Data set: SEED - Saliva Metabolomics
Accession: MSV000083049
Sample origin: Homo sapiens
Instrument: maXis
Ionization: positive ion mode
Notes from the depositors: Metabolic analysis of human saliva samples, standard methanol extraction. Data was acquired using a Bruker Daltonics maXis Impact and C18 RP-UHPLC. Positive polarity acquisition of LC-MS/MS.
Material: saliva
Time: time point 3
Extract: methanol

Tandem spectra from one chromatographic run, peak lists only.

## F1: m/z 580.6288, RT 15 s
{112.8953   25.4 | 114.8932   9.1 | 196.8774   13.9 | 212.8515   100.0 | 214.8499   22.9 | 308.7666   4.1 | 352.7544   12.4 | 354.7538   4.9 | 354.7939   5.8 | 356.7876   4.0 | 368.7277   6.8 | 370.7638   13.4 | 386.7403   6.7}

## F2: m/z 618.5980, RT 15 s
{112.8953   28.6 | 114.8919   17.5 | 122.9249   4.5 | 196.8775   8.7 | 212.8514   100.0 | 214.8480   15.3 | 338.8174   5.1 | 352.7559   16.9 | 354.7540   5.7 | 354.7922   8.3 | 368.7306   4.7 | 370.7647   25.0 | 372.7648   6.6 | 386.7416   7.5 | 428.7240   5.6 | 444.6940   5.5}

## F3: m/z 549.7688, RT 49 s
{70.0652   17.1 | 126.0553   5.0 | 127.0863   97.1 | 128.0891   10.9 | 129.1001   4.5 | 130.0482   6.0 | 147.0769   22.1 | 155.0813   100.0 | 156.0830   8.5 | 227.1031   10.1 | 244.1298   49.9 | 245.1324   12.3 | 252.1333   6.3 | 424.2097   6.2 | 424.7101   5.7 | 471.2313   4.8 | 472.7327   17.9 | 473.2336   10.0 | 476.2246   4.6 | 476.7346   4.6 | 477.2379   5.2 | 493.2148   5.7 | 494.2244   4.7 | 541.7589   5.9 | 549.7688   56.6}

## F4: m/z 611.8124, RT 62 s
{70.0659   9.2 | 127.0863   72.7 | 128.0898   8.1 | 136.0615   9.6 | 152.0552   8.1 | 155.0807   100.0 | 156.0842   5.9 | 226.1189   6.2 | 227.1199   5.2 | 252.1334   12.5 | 348.0722   7.1 | 398.1713   4.5 | 428.7192   4.6 | 437.7244   5.9 | 446.2345   6.4 | 468.7327   5.5 | 486.2511   10.6 | 486.7487   5.1 | 534.7767   32.5 | 535.2766   22.9 | 535.7800   8.5 | 560.7583   8.0 | 563.7706   4.5 | 574.3306   15.4 | 583.3005   8.8 | 609.2625   6.7 | 611.8111   69.4}

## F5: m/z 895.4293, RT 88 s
{127.0856   5.3 | 155.0818   8.3 | 226.1198   2.2 | 244.1288   9.7 | 252.1362   3.1 | 269.1639   2.8 | 283.1394   1.4 | 323.1707   2.1 | 331.1628   4.3 | 380.1939   5.2 | 411.2029   2.8 | 437.2140   2.5 | 438.2206   1.4 | 454.2386   3.8 | 459.2210   1.4 | 498.2320   2.1 | 508.2522   2.2 | 516.2446   2.6 | 541.2776   3.1 | 548.2477   4.5 | 565.2755   12.5 | 566.2745   3.2 | 617.2751   1.5 | 618.2640   1.5 | 634.2945   5.4 | 635.2838   7.5 | 636.2871   3.1 | 652.3057   22.4 | 653.3088   8.4 | 654.3094   1.4 | 741.3537   6.6 | 742.3617   3.0 | 838.4035   1.6 | 877.4155   2.2 | 878.4162   3.2 | 895.4291   100.0}

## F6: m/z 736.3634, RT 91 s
{110.0717   17.7 | 167.0921   3.5 | 197.1036   14.7 | 214.1302   12.3 | 226.1198   3.6 | 241.0823   3.6 | 257.1245   12.0 | 258.1081   10.0 | 266.1246   3.6 | 275.1355   6.2 | 377.1586   2.8 | 380.1801   3.0 | 412.1969   6.2 | 439.2430   4.6 | 469.2178   2.9 | 496.2644   6.1 | 526.2405   5.2 | 577.2877   4.0 | 585.3033   12.0 | 585.8034   6.1 | 586.3015   3.0 | 593.3210   3.0 | 599.2993   10.8 | 599.8019   8.2 | 600.3013   2.7 | 607.8107   11.7 | 608.3120   6.4 | 663.3286   12.9 | 663.8281   11.0 | 664.3279   4.6 | 672.3350   3.2 | 727.3570   4.0 | 727.8507   14.3 | 728.3500   10.4 | 728.8503   5.6 | 736.3624   100.0}

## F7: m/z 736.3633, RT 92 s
{110.0714   17.1 | 155.0906   2.6 | 167.0927   3.2 | 197.1040   11.5 | 214.1299   11.3 | 226.1200   3.1 | 241.0827   2.5 | 252.1092   2.9 | 257.1244   10.0 | 258.1095   7.1 | 266.1243   4.1 | 275.1368   6.0 | 377.1569   2.5 | 380.1705   3.4 | 412.1950   5.3 | 439.2410   4.3 | 496.2645   5.6 | 526.2358   4.8 | 576.7914   3.1 | 585.3015   10.3 | 585.8044   6.9 | 593.3182   2.5 | 599.2975   8.7 | 599.8008   6.6 | 607.8126   8.3 | 608.3134   8.0 | 649.3312   2.8 | 649.8303   3.1 | 663.3292   10.9 | 663.8279   11.1 | 664.3309   4.4 | 727.3578   3.3 | 727.8503   12.5 | 728.3509   10.3 | 728.8500   5.3 | 736.3624   100.0}

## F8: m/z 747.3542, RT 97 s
{115.0865   1.8 | 172.1099   2.8 | 197.1065   11.7 | 198.1066   2.5 | 212.1456   1.3 | 214.1298   6.6 | 226.1184   1.6 | 257.1234   1.2 | 283.1443   1.4 | 548.2199   1.6 | 584.6948   1.2 | 596.2867   1.8 | 610.8000   1.2 | 640.7906   3.0 | 641.2892   3.3 | 674.3184   4.0 | 675.8130   1.6 | 683.3244   5.3 | 683.8262   2.1 | 725.3447   1.2 | 736.3652   1.5 | 738.3547   1.6 | 738.8429   3.7 | 739.3421   6.3 | 747.3536   100.0}

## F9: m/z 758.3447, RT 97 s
{197.1022   10.3 | 198.1024   2.3 | 214.1293   2.6 | 481.1918   2.8 | 595.7568   2.5 | 598.7698   2.8 | 621.2803   2.2 | 629.2834   2.3 | 629.7876   2.4 | 651.7817   2.7 | 663.3085   2.4 | 685.8151   2.7 | 694.3179   10.3 | 694.8265   3.7 | 735.3458   2.1 | 736.3309   2.2 | 737.3333   4.6 | 738.3437   2.5 | 741.3076   2.4 | 746.3309   4.0 | 746.8246   5.4 | 747.3351   3.5 | 747.8267   4.1 | 748.3381   2.9 | 749.8337   9.9 | 750.3320   10.9 | 750.8300   7.6 | 755.3373   39.4 | 755.8407   35.3 | 756.3370   17.2 | 758.3479   100.0}

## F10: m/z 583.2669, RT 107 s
{70.0673   4.4 | 127.0866   17.5 | 128.0909   4.6 | 140.0676   6.7 | 147.0764   21.4 | 155.0824   14.4 | 156.0857   6.1 | 167.0882   5.2 | 198.1278   6.8 | 226.1189   9.5 | 227.1024   8.9 | 244.1295   100.0 | 245.1361   8.1 | 252.1308   4.4 | 269.1608   4.5 | 282.1117   5.5 | 323.1765   9.0 | 324.1199   7.7 | 325.1208   5.8 | 354.1763   5.2 | 439.2030   4.4 | 460.1988   5.6 | 509.2599   4.5}

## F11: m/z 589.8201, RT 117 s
{70.0660   9.4 | 127.0854   23.5 | 129.1020   6.0 | 130.0501   4.1 | 147.0769   28.2 | 155.0825   13.6 | 156.0829   4.4 | 199.1206   8.0 | 226.1214   7.0 | 227.1052   8.9 | 244.1307   100.0 | 245.1352   8.0 | 252.1373   6.2 | 269.1649   7.4 | 283.1808   8.9 | 324.1203   4.8 | 380.2323   10.1 | 516.7835   5.3 | 517.2867   5.0 | 528.2897   12.3 | 556.2874   8.4 | 589.8138   18.4}

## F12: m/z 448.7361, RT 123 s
{70.0658   27.6 | 126.0559   9.4 | 127.0873   100.0 | 128.0907   6.0 | 155.0818   55.6 | 156.0861   6.9 | 195.1128   4.1 | 244.1293   10.4 | 252.1337   5.4 | 291.1432   9.2 | 292.1265   5.6 | 323.1709   11.5 | 343.1731   7.5 | 371.6971   4.9 | 388.1989   23.0 | 389.1845   15.0 | 394.2059   4.7 | 402.2133   8.2 | 420.2234   17.0}
